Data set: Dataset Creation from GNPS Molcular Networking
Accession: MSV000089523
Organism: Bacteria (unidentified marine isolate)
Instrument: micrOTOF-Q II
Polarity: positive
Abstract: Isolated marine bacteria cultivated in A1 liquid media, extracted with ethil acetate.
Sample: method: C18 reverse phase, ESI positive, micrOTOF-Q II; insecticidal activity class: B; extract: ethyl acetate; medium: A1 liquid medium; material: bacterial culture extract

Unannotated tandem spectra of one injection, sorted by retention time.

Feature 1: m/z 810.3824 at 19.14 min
{345.153, 100},{346.156, 42},{431.190, 100},{432.196, 41},{449.198, 35},{517.224, 70},{518.229, 41},{604.267, 35},{708.323, 36},{810.371, 62}

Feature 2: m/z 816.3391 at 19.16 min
{281.101, 24},{282.102, 16},{299.111, 7},{367.136, 21},{368.141, 16},{369.139, 7},{453.171, 11},{454.174, 10},{455.176, 7},{816.334, 100}

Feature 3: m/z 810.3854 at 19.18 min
{155.071, 45},{345.155, 93},{346.157, 37},{431.190, 100},{432.193, 57},{449.201, 43},{517.227, 73},{518.229, 49},{794.349, 40},{810.373, 69}

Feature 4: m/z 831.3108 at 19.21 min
{315.075, 3},{401.131, 2},{470.174, 2},{487.137, 4},{489.172, 2},{555.154, 2},{556.182, 2},{573.191, 3},{574.221, 2},{831.303, 100}

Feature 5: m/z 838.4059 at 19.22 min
{345.157, 38},{363.161, 17},{431.189, 62},{449.200, 38},{517.223, 40},{518.238, 14},{603.261, 16},{707.316, 14},{793.345, 48},{838.402, 100}

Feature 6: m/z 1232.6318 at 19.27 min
{285.242, 56},{286.244, 10},{422.264, 8},{440.276, 100},{441.282, 18},{1232.618, 19}

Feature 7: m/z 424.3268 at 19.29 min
{105.065, 12},{115.074, 10},{120.044, 59},{157.115, 20},{285.241, 100},{298.234, 15},{355.260, 13},{386.267, 22},{390.290, 11},{407.294, 22}

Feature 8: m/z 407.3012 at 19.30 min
{105.070, 40},{109.026, 26},{115.072, 39},{120.044, 100},{150.040, 25},{269.151, 29},{331.274, 26},{342.091, 31},{354.275, 28},{393.147, 30}

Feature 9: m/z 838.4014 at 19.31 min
{342.159, 26},{392.244, 23},{449.197, 58},{517.229, 48},{518.231, 31},{603.267, 61},{707.304, 25},{793.341, 56},{822.340, 24},{838.410, 100}

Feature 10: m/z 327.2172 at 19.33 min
{111.048, 4},{113.056, 8},{262.109, 4},{275.199, 7},{291.213, 5},{308.100, 5},{309.152, 5},{309.239, 5},{311.213, 5},{327.213, 100}

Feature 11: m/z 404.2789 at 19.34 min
{97.061, 71},{113.042, 50},{120.042, 100},{133.095, 53},{341.240, 68},{350.203, 50},{369.227, 90},{371.243, 68},{386.347, 56},{387.265, 58}

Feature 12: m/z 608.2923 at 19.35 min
{101.055, 11},{287.218, 32},{301.131, 22},{302.091, 9},{334.216, 10},{341.124, 100},{346.156, 15},{487.212, 9},{591.266, 11},{608.301, 19}

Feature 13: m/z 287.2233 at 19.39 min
{91.049, 6},{95.082, 11},{109.101, 5},{111.116, 5},{117.052, 100},{121.113, 4},{128.055, 4},{270.260, 6},{271.167, 4},{285.243, 6}

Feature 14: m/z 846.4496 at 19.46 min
{119.084, 35},{120.087, 9},{135.080, 8},{281.136, 6},{415.210, 100},{416.212, 77},{417.217, 14},{432.239, 18},{433.239, 15},{437.193, 17}

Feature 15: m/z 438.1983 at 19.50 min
{108.080, 8},{285.242, 88},{286.246, 13},{304.033, 6},{379.202, 9},{402.297, 7},{403.201, 7},{421.216, 6},{436.250, 7},{438.193, 100}

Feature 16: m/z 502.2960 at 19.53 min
{94.062, 15},{98.981, 3},{120.079, 45},{121.083, 3},{124.999, 8},{138.091, 10},{484.278, 11},{485.278, 4},{502.291, 100}

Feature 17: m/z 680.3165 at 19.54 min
{155.069, 15},{301.128, 100},{327.141, 20},{345.153, 74},{387.163, 67},{388.165, 20},{431.187, 35},{473.203, 26},{517.224, 26},{680.307, 81}

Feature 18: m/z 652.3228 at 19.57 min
{259.112, 23},{291.143, 43},{327.145, 24},{345.152, 100},{346.154, 46},{359.159, 22},{431.186, 41},{445.210, 26},{463.216, 58},{549.249, 30}

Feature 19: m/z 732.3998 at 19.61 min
{299.255, 19},{437.180, 11},{453.166, 10},{462.264, 30},{541.314, 47},{542.330, 15},{559.324, 100},{560.325, 32},{577.328, 25},{713.301, 9}

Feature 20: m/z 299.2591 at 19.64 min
{91.046, 55},{109.090, 70},{119.029, 68},{263.208, 86},{265.317, 68},{267.245, 57},{270.075, 57},{270.235, 57},{282.133, 70},{285.217, 100}

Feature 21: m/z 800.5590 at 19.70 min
{299.258, 100},{300.254, 34},{343.271, 16},{361.285, 13},{362.282, 14},{364.196, 12},{440.272, 84},{441.274, 47},{442.268, 13},{462.257, 20}

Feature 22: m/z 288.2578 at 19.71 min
{95.088, 6},{106.084, 100},{107.092, 4},{109.091, 6},{119.074, 4},{270.152, 7},{270.240, 19},{272.156, 7}

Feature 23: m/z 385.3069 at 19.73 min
{93.056, 12},{105.069, 13},{112.078, 100},{130.082, 11},{277.220, 12},{326.284, 14},{343.294, 15},{367.290, 64},{368.309, 18},{383.258, 49}

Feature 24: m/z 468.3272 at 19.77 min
{337.246, 6},{355.261, 100},{356.266, 17},{373.276, 15},{374.271, 6},{395.252, 6},{415.286, 9},{416.284, 4},{466.285, 59},{468.322, 9}

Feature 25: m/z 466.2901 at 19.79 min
{105.062, 3},{271.224, 5},{313.236, 9},{355.264, 38},{356.265, 8},{373.274, 9},{395.248, 11},{415.281, 4},{448.259, 3},{466.288, 100}

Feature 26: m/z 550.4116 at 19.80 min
{100.076, 7},{283.078, 4},{299.249, 9},{319.242, 7},{337.248, 23},{338.256, 4},{354.279, 100},{355.279, 33},{372.289, 13},{390.289, 6}

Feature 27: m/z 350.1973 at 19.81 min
{105.035, 14},{109.098, 5},{116.047, 100},{117.052, 9},{120.045, 5},{128.047, 5},{144.045, 21},{146.061, 43},{148.047, 10},{272.170, 5}

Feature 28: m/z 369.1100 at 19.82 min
{116.047, 100},{117.048, 9},{120.043, 6},{128.049, 6},{144.036, 17},{146.074, 11},{291.235, 6},{292.221, 9},{351.281, 13},{352.169, 7}

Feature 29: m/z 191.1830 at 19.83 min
{91.054, 37},{100.854, 17},{103.052, 46},{105.066, 100},{107.083, 25},{108.081, 19},{119.050, 26},{121.092, 17},{130.119, 21},{135.127, 27}

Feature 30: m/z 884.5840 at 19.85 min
{280.219, 26},{298.232, 31},{299.255, 58},{300.266, 20},{426.292, 29},{440.275, 27},{441.281, 22},{444.309, 100},{445.303, 27},{466.292, 13}

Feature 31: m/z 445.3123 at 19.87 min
{270.239, 70},{271.228, 100},{272.234, 15},{280.227, 76},{298.235, 45},{337.245, 37},{338.255, 18},{382.268, 19},{426.294, 66},{427.295, 22}

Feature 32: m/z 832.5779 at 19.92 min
{271.226, 100},{272.227, 8},{299.257, 45},{300.259, 22},{407.278, 5},{425.225, 11},{440.274, 46},{441.278, 28},{443.240, 15},{444.312, 4}

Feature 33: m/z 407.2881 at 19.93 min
{95.079, 1},{107.095, 1},{120.041, 2},{321.267, 1},{339.265, 1},{355.075, 1},{357.280, 13},{389.153, 2},{405.070, 1},{407.287, 100}

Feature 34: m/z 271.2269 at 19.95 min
{91.050, 100},{99.040, 71},{105.063, 93},{107.084, 65},{111.043, 82},{116.037, 87},{120.034, 60},{121.097, 69},{130.061, 93},{254.168, 60}

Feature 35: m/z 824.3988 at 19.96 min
{345.155, 55},{385.306, 100},{431.194, 42},{445.205, 40},{465.211, 34},{517.233, 44},{518.232, 39},{722.323, 33},{808.356, 42},{824.395, 75}

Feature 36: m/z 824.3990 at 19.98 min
{345.151, 79},{346.156, 39},{359.167, 42},{431.188, 75},{445.203, 46},{517.226, 39},{531.241, 38},{722.334, 43},{808.363, 43},{824.388, 100}

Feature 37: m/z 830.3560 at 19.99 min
{281.101, 22},{282.105, 8},{283.107, 7},{295.116, 10},{367.135, 11},{381.149, 11},{382.153, 13},{440.280, 9},{468.192, 12},{830.349, 100}

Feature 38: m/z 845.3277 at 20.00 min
{299.259, 18},{354.097, 6},{406.225, 6},{407.301, 13},{434.285, 6},{487.172, 6},{501.164, 10},{588.205, 6},{656.235, 6},{845.321, 100}

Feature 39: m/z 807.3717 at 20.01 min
{327.145, 28},{341.159, 28},{345.150, 100},{346.158, 33},{359.171, 38},{431.197, 45},{432.196, 32},{445.202, 46},{446.214, 27},{618.279, 28}

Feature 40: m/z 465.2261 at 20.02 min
{148.032, 14},{265.060, 24},{271.227, 100},{272.231, 32},{273.221, 18},{293.063, 15},{315.169, 13},{420.231, 29},{463.267, 17},{465.226, 50}

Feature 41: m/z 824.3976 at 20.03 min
{345.156, 100},{359.172, 75},{431.190, 76},{432.195, 47},{445.205, 81},{446.206, 65},{531.240, 70},{532.242, 56},{618.284, 53},{808.362, 55}

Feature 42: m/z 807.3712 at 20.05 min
{327.147, 40},{341.156, 37},{345.153, 100},{346.159, 61},{359.175, 65},{431.188, 91},{432.193, 35},{445.206, 65},{446.205, 32},{463.218, 33}

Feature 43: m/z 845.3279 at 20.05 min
{299.249, 5},{354.073, 5},{359.140, 5},{401.198, 5},{420.058, 4},{454.288, 6},{456.440, 5},{476.296, 5},{503.481, 4},{845.319, 100}

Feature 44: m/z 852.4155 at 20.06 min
{299.255, 71},{341.161, 65},{345.155, 60},{431.196, 63},{445.223, 79},{449.197, 78},{481.272, 70},{721.330, 86},{807.359, 55},{852.425, 100}

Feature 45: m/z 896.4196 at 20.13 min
{281.101, 65},{345.153, 73},{367.133, 100},{431.191, 70},{432.189, 80},{453.172, 62},{517.223, 57},{518.234, 68},{519.227, 53},{539.209, 58}

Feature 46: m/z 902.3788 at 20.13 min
{281.099, 76},{282.104, 67},{367.137, 91},{368.140, 100},{369.141, 67},{454.173, 50},{455.176, 82},{456.175, 38},{462.262, 71},{541.219, 33}

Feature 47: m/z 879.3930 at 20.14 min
{299.255, 36},{345.152, 34},{346.157, 16},{431.189, 22},{432.193, 29},{440.276, 100},{441.287, 18},{517.228, 15},{518.234, 20},{604.263, 17}

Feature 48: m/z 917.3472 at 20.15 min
{271.242, 33},{355.289, 31},{402.121, 36},{403.101, 32},{440.281, 100},{441.116, 32},{454.268, 35},{481.257, 42},{643.224, 87},{815.291, 40}

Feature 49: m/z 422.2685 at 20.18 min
{93.070, 56},{118.073, 63},{134.058, 100},{150.122, 59},{262.127, 56},{272.095, 63},{339.083, 56},{364.248, 54},{367.186, 54},{403.148, 72}

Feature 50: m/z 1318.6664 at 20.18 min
{299.258, 81},{300.261, 17},{379.225, 12},{422.267, 35},{423.268, 11},{440.277, 100},{441.279, 21},{879.547, 13},{880.547, 5},{1318.655, 33}

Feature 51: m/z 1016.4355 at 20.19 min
{440.274, 50},{449.195, 54},{517.228, 100},{535.235, 58},{603.263, 85},{604.261, 44},{775.349, 45},{879.384, 86},{880.378, 48},{920.409, 75}

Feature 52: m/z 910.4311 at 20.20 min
{155.068, 26},{282.073, 26},{303.097, 26},{322.050, 29},{431.192, 46},{440.285, 100},{441.261, 39},{445.403, 27},{540.345, 29},{556.203, 41}

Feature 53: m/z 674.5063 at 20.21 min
{291.210, 21},{349.259, 17},{374.262, 16},{407.304, 37},{462.252, 18},{501.311, 24},{637.294, 17},{657.469, 59},{658.481, 32},{674.508, 100}

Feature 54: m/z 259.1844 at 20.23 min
{92.045, 11},{104.048, 16},{118.050, 14},{119.039, 12},{120.042, 100},{131.062, 11},{132.066, 17},{137.045, 14},{160.059, 30},{173.072, 27}

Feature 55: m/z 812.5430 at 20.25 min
{271.230, 5},{299.255, 25},{300.262, 11},{373.265, 13},{422.265, 15},{423.271, 6},{440.276, 100},{441.283, 50},{442.283, 8}

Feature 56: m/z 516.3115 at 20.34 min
{94.062, 23},{98.979, 12},{120.080, 100},{121.083, 11},{124.999, 24},{218.058, 5},{498.290, 6},{516.306, 43}

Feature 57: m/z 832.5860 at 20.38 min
{299.258, 27},{300.260, 15},{369.278, 19},{370.281, 13},{387.289, 11},{388.292, 6},{422.265, 6},{440.281, 100},{441.285, 60},{442.288, 12}

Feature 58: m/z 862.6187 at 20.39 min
{299.254, 26},{369.275, 100},{370.279, 90},{387.286, 40},{388.287, 53},{440.292, 76},{441.305, 86},{442.311, 26},{846.619, 41},{847.610, 28}

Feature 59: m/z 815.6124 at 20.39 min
{337.261, 8},{369.274, 72},{370.283, 49},{387.287, 100},{388.296, 51},{389.291, 11},{395.251, 37},{405.301, 14},{406.306, 14},{424.324, 14}

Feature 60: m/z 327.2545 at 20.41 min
{107.070, 30},{108.054, 25},{125.028, 29},{132.076, 29},{258.122, 22},{294.241, 100},{295.222, 28},{301.102, 23},{311.080, 32},{312.082, 22}

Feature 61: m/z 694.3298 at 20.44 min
{273.144, 27},{301.134, 45},{315.159, 26},{359.161, 49},{387.172, 43},{391.233, 29},{405.176, 46},{431.190, 35},{445.212, 48},{694.337, 100}

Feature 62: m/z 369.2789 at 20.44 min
{91.047, 45},{107.094, 63},{113.052, 47},{267.151, 51},{273.145, 52},{291.244, 61},{336.241, 51},{351.131, 68},{367.228, 100},{367.361, 100}

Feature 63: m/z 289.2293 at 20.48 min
{95.082, 30},{105.067, 19},{107.045, 29},{114.091, 16},{130.063, 18},{174.045, 20},{261.206, 19},{271.172, 28},{272.127, 100},{273.141, 39}

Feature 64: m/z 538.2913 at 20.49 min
{120.079, 100},{121.080, 15},{271.226, 10},{299.252, 11},{367.264, 11},{401.152, 13},{402.190, 10},{445.233, 58},{446.218, 17},{538.290, 67}

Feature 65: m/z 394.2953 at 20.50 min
{123.048, 5},{292.144, 6},{296.271, 5},{322.344, 5},{356.123, 6},{358.279, 8},{361.226, 7},{376.128, 6},{376.264, 7},{394.291, 100}

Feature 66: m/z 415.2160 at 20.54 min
{91.052, 34},{93.058, 10},{107.084, 37},{117.060, 18},{119.080, 100},{135.087, 11},{277.170, 11},{292.039, 10},{292.148, 10},{302.093, 20}

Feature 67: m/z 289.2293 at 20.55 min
{103.982, 55},{105.073, 54},{107.076, 78},{109.121, 59},{112.109, 55},{119.079, 66},{120.047, 68},{271.171, 100},{272.141, 99},{274.188, 54}

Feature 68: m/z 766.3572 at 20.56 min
{301.128, 30},{302.135, 14},{345.162, 16},{387.166, 43},{405.171, 13},{415.213, 15},{431.193, 28},{437.190, 16},{473.202, 25},{766.351, 100}

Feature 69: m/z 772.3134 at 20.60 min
{281.102, 19},{282.103, 10},{367.142, 15},{368.143, 12},{437.201, 9},{438.180, 6},{453.164, 8},{454.190, 6},{599.224, 6},{772.305, 100}

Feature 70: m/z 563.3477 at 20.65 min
{288.086, 15},{356.287, 14},{414.299, 81},{415.297, 24},{426.295, 73},{427.298, 42},{459.300, 15},{480.121, 14},{561.453, 14},{563.342, 100}

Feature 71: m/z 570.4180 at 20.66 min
{95.079, 52},{121.060, 93},{141.109, 46},{271.220, 61},{285.241, 100},{322.097, 54},{534.350, 90},{567.285, 43},{568.243, 44},{568.354, 60}

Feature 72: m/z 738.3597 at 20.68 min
{327.141, 32},{345.155, 100},{377.183, 41},{413.181, 39},{431.191, 76},{432.190, 41},{463.217, 32},{517.220, 34},{549.252, 42},{603.275, 38}

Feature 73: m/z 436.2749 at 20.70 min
{109.092, 9},{119.078, 6},{120.041, 14},{289.231, 6},{294.239, 6},{312.253, 100},{313.241, 10},{324.184, 7},{383.317, 6},{416.321, 7}

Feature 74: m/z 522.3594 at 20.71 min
{98.979, 35},{124.996, 97},{270.079, 48},{288.085, 32},{502.321, 20},{503.322, 15},{504.330, 22},{505.311, 18},{520.184, 48},{520.333, 100}

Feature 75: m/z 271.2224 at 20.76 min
{91.049, 100},{95.074, 41},{96.085, 48},{97.063, 86},{109.095, 42},{116.045, 41},{116.111, 65},{161.043, 56},{254.095, 44},{268.819, 30}

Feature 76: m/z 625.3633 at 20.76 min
{121.064, 13},{271.234, 29},{341.125, 100},{342.124, 16},{355.259, 12},{488.103, 18},{542.330, 18},{543.315, 11},{623.328, 13},{625.358, 79}

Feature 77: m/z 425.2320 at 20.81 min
{91.051, 19},{97.091, 24},{98.985, 28},{121.060, 27},{271.228, 100},{334.085, 22},{406.244, 36},{407.225, 20},{408.260, 30},{423.285, 61}

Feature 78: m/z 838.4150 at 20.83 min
{345.156, 49},{359.170, 85},{360.174, 49},{381.147, 51},{445.210, 81},{446.212, 65},{459.218, 50},{632.297, 64},{822.390, 95},{838.403, 100}

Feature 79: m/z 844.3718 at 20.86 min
{281.100, 38},{295.114, 100},{299.117, 40},{381.149, 45},{381.251, 56},{382.158, 42},{467.185, 54},{477.250, 36},{487.218, 73},{569.232, 45}

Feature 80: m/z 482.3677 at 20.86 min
{157.121, 21},{271.228, 26},{277.115, 28},{285.235, 100},{327.249, 84},{328.259, 21},{464.146, 35},{465.327, 67},{480.328, 54},{482.362, 23}

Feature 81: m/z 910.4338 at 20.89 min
{281.105, 62},{295.119, 45},{367.141, 84},{381.150, 93},{385.162, 46},{453.165, 64},{467.187, 100},{553.219, 57},{639.255, 55},{725.293, 61}

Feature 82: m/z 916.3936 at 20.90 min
{283.086, 30},{367.143, 49},{368.138, 36},{382.145, 31},{387.163, 26},{467.187, 45},{468.193, 27},{469.175, 31},{476.241, 100},{554.233, 32}

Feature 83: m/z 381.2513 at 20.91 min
{91.051, 5},{96.083, 5},{105.043, 5},{122.066, 7},{307.201, 6},{319.241, 6},{347.237, 6},{349.179, 5},{379.246, 10},{381.248, 100}

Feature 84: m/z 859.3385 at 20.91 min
{130.031, 59},{245.074, 65},{271.226, 100},{373.264, 59},{381.241, 65},{419.194, 59},{425.225, 60},{429.177, 69},{465.277, 62},{859.333, 60}

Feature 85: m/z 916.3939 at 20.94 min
{281.098, 100},{282.105, 65},{381.154, 51},{382.159, 74},{454.173, 92},{470.203, 55},{476.226, 78},{486.195, 57},{554.227, 91},{642.274, 72}

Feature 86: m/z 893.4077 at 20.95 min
{271.224, 100},{328.149, 48},{341.154, 49},{346.155, 44},{431.186, 69},{432.214, 44},{447.208, 54},{454.257, 39},{465.217, 63},{531.244, 55}

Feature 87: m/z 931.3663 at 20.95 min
{164.061, 40},{425.243, 67},{487.179, 40},{492.224, 36},{493.197, 58},{570.194, 100},{572.214, 36},{641.239, 40},{642.229, 64},{657.302, 38}

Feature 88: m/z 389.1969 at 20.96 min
{110.033, 45},{271.230, 100},{272.240, 46},{277.205, 62},{297.236, 39},{335.228, 52},{351.285, 43},{371.236, 46},{372.252, 65},{387.261, 70}

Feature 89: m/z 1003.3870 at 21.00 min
{469.142, 6},{555.177, 11},{573.202, 5},{641.227, 6},{659.230, 4},{660.219, 4},{727.255, 7},{728.252, 3},{813.302, 3},{1003.377, 100}

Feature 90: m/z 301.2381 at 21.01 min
{95.088, 18},{105.063, 32},{107.051, 17},{117.052, 100},{129.063, 24},{133.100, 19},{265.226, 24},{270.139, 28},{288.146, 21},{299.204, 23}

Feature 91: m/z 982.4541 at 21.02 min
{155.072, 54},{345.153, 24},{367.134, 25},{431.186, 28},{453.174, 22},{517.221, 26},{539.208, 21},{603.260, 24},{966.420, 23},{982.444, 100}

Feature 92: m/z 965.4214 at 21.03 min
{327.142, 47},{345.150, 85},{431.191, 100},{432.194, 52},{449.199, 43},{450.203, 34},{517.227, 85},{518.228, 73},{603.261, 46},{604.269, 56}

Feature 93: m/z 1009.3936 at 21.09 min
{303.082, 30},{321.088, 18},{389.117, 47},{390.120, 19},{407.127, 17},{475.150, 27},{493.171, 24},{561.192, 41},{579.198, 21},{1009.384, 100}

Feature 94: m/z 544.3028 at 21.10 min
{94.060, 25},{120.082, 62},{121.064, 43},{125.003, 21},{292.060, 16},{475.319, 58},{476.321, 23},{493.342, 33},{494.325, 24},{544.306, 100}

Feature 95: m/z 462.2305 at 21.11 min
{101.057, 22},{169.095, 16},{271.227, 100},{272.228, 19},{327.137, 13},{341.160, 21},{345.168, 22},{359.177, 35},{445.217, 24},{462.225, 12}

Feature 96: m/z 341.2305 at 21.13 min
{91.049, 4},{101.063, 3},{109.097, 3},{119.084, 3},{268.222, 8},{279.225, 3},{287.207, 3},{295.197, 3},{325.189, 3},{341.225, 100}

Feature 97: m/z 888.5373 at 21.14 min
{309.116, 100},{310.107, 29},{311.122, 21},{341.214, 18},{365.313, 45},{383.341, 40},{384.329, 100},{385.340, 43},{454.292, 26},{589.237, 18}

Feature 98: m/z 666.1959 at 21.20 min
{271.233, 8},{341.224, 11},{347.215, 11},{349.221, 12},{355.230, 11},{365.225, 11},{383.057, 10},{397.283, 9},{523.475, 10},{666.193, 100}

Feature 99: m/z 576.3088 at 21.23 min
{103.055, 8},{111.039, 18},{120.044, 8},{329.074, 8},{341.236, 11},{439.093, 8},{503.317, 12},{559.270, 100},{560.273, 33},{561.280, 14}

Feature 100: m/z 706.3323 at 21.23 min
{280.105, 69},{327.137, 95},{333.266, 96},{341.216, 77},{345.158, 100},{386.187, 64},{413.180, 85},{498.253, 85},{573.294, 52},{669.327, 77}
